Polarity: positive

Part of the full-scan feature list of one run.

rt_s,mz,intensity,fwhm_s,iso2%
878,674.673,4.1e0,3,-
878,178.989,7.1e0,4,-
879,110.018,2.0e1,8,-
879,314.277,1.5e1,3,-
879,153.962,7.6e0,3,-
879,452.418,6.1e0,6,-
879,659.300,1.7e1,4,-
879,468.459,1.1e1,4,-
879,506.470,1.0e1,6,-
879,388.142,9.1e0,4,-
880,638.322,3.9e1,7,-
880,639.311,9.2e0,6,-
880,112.521,3.2e1,9,-
880,138.981,1.2e1,6,-
880,485.286,1.1e1,6,-
880,114.020,9.6e0,5,-
880,100.952,5.6e0,7,-
881,102.134,9.7e0,8,-
881,542.457,3.1e0,5,-
881,505.256,2.3e1,6,-
881,100.011,1.7e1,4,-
881,560.506,7.1e0,5,-
881,312.265,7.1e0,6,-
881,780.271,7.1e0,3,-
882,186.984,3.8e1,3,-
882,654.334,1.6e1,3,-
882,101.008,1.3e1,5,-
882,311.267,2.4e1,8,-
882,137.966,1.0e1,5,-
882,285.916,1.0e1,11,-
882,605.595,5.1e0,6,-
883,655.349,7.1e0,5,-
883,302.986,1.7e1,6,-
883,524.525,1.0e1,5,-
883,149.025,7.1e0,8,-
883,109.517,7.1e0,4,-
883,512.514,6.1e0,3,-
884,580.586,1.4e1,5,-
884,636.650,1.0e1,4,-
884,496.412,5.3e0,5,-
884,621.624,4.1e0,5,-
884,113.020,2.9e1,3,-
884,553.538,9.1e0,5,-
885,223.992,3.6e1,3,-
885,115.967,2.7e1,15,-
885,165.995,2.0e1,6,-
885,606.613,1.5e1,3,-
885,117.963,1.3e1,14,-
885,520.511,1.0e1,3,-
885,522.501,9.1e0,6,-
885,654.346,5.3e0,4,-
886,588.559,8.1e0,4,-
886,590.571,7.1e0,3,-
886,186.981,3.5e1,4,-
886,467.287,1.3e1,5,-
886,282.918,8.1e0,9,-
886,484.489,6.1e0,4,-
886,686.142,4.1e0,2,-
887,537.176,7.1e0,4,-
887,543.198,6.6e0,3,-
887,470.474,6.1e0,6,-
887,449.270,8.1e0,5,-
887,187.990,6.1e0,4,-
888,541.206,2.2e1,6,-
888,505.250,1.9e1,5,-
888,453.784,1.6e1,4,-
888,114.015,1.1e1,4,-
888,540.549,1.0e1,6,-
888,571.471,5.1e0,3,-
888,494.810,1.4e1,6,-
888,295.896,1.1e1,2,-
888,546.497,8.1e0,4,-
889,245.881,2.9e1,9,-
889,241.883,2.6e1,7,-
889,520.497,1.6e1,4,-
889,140.958,1.3e1,5,-
889,314.281,9.1e0,4,-
890,620.625,1.4e1,5,-
890,506.476,1.3e1,4,-
890,282.912,1.2e1,4,-
890,163.995,7.1e0,5,-
890,604.577,1.2e1,2,-
890,560.520,1.0e1,9,-
890,109.521,5.1e0,9,-
891,102.125,1.3e1,4,-
891,284.911,3.8e1,7,-
891,101.968,6.1e0,4,-
891,304.968,5.2e0,4,-
891,465.426,5.1e0,5,-
891,102.090,4.9e0,4,-
892,541.200,2.4e1,4,-
892,637.298,1.6e1,4,-
892,539.216,2.6e1,4,-
892,144.988,2.1e1,6,-
892,544.517,9.1e0,4,-
893,465.269,3.9e1,7,-
893,447.254,3.5e1,3,-
893,467.289,1.4e1,4,-
893,171.151,7.0e0,4,-
893,524.517,1.5e1,5,-
893,183.969,1.3e1,7,-
893,551.536,9.1e0,5,-
893,360.834,3.0e0,5,-
894,508.490,1.9e1,4,-
894,507.278,1.9e1,4,-
894,540.544,1.6e1,4,-
894,100.960,1.4e1,3,-
894,270.100,8.8e0,4,-
894,453.794,1.4e1,7,-
894,111.913,6.1e0,4,-
895,256.921,2.2e1,6,-
895,494.483,1.3e1,7,-
896,156.993,1.8e1,4,-
896,594.597,1.2e1,5,-
896,137.967,1.1e1,6,-
896,554.566,1.0e1,3,-
896,494.462,1.0e1,5,-
896,125.971,1.0e1,7,-
896,128.950,8.1e0,4,-
896,286.914,3.2e1,5,-
896,637.311,1.5e1,8,-
896,521.502,1.1e1,5,-
897,496.490,1.4e1,4,-
897,535.487,1.3e1,4,-
897,526.530,1.1e1,4,-
897,469.460,1.0e1,3,-
897,114.020,2.1e1,4,-
897,111.709,5.1e0,5,-
898,466.264,8.1e0,6,-
898,140.467,5.1e0,6,-
899,524.521,2.1e1,6,-
899,550.548,1.5e1,7,-
899,338.339,1.5e1,7,-
899,608.623,1.6e1,4,-
899,667.672,6.1e0,3,-
900,165.991,3.4e1,9,-
900,114.016,1.8e1,3,-
900,581.586,9.1e0,3,-
900,273.180,8.1e0,7,-
900,241.890,3.1e1,8,-
900,504.440,1.0e1,4,-
900,124.963,9.1e0,5,-
900,112.966,8.1e0,7,-
901,536.517,2.2e1,3,-
901,109.525,9.9e0,4,-
901,676.692,8.1e0,3,-
901,506.462,1.4e1,5,-
901,178.996,1.2e1,7,-
901,112.122,7.3e0,4,-
902,482.463,1.6e1,6,-
902,646.628,1.3e1,7,-
902,182.193,1.1e1,4,-
902,113.517,1.0e1,9,-
902,538.544,2.2e1,4,-
902,506.481,1.7e1,7,-
902,520.492,1.5e1,4,-
902,498.500,1.5e1,6,-
902,487.354,8.1e0,5,-
903,313.280,3.1e1,5,-
903,622.625,2.0e1,3,-
903,167.989,1.6e1,7,-
903,561.516,7.1e0,2,-
903,548.518,1.9e1,12,-
903,588.561,1.2e1,6,-
903,660.650,1.1e1,10,-
904,165.991,3.4e1,3,-
904,550.539,2.3e1,8,-
904,566.566,2.3e1,9,-
904,117.962,2.1e1,7,-
904,137.964,1.2e1,2,-
904,540.542,1.2e1,4,-
904,111.130,6.1e0,4,-
904,453.785,2.8e1,5,-
904,564.550,2.1e1,5,-
904,605.572,6.1e0,4,-
904,584.635,5.4e0,3,-
905,568.587,1.9e1,4,-
905,544.492,1.0e1,4,-
905,131.529,6.1e0,8,-
905,606.595,2.1e1,6,-
905,524.509,2.1e1,4,-
905,634.617,1.9e1,5,-
905,101.967,1.1e1,6,-
905,519.467,9.1e0,4,-
906,602.566,1.4e1,4,-
906,354.932,1.3e1,6,-
906,674.667,1.0e1,3,-
906,282.278,9.1e0,6,-
906,646.636,1.7e1,7,-
906,512.510,1.6e1,4,-
906,126.966,1.1e1,6,-
906,111.774,5.6e0,6,-
907,113.521,2.0e1,5,-
907,109.521,1.2e1,3,-
907,125.967,9.1e0,4,-
907,299.910,4.1e0,4,-
907,165.996,3.8e1,6,-
907,520.497,2.8e1,11,-
907,100.954,2.1e1,5,-
907,240.884,1.2e1,4,-
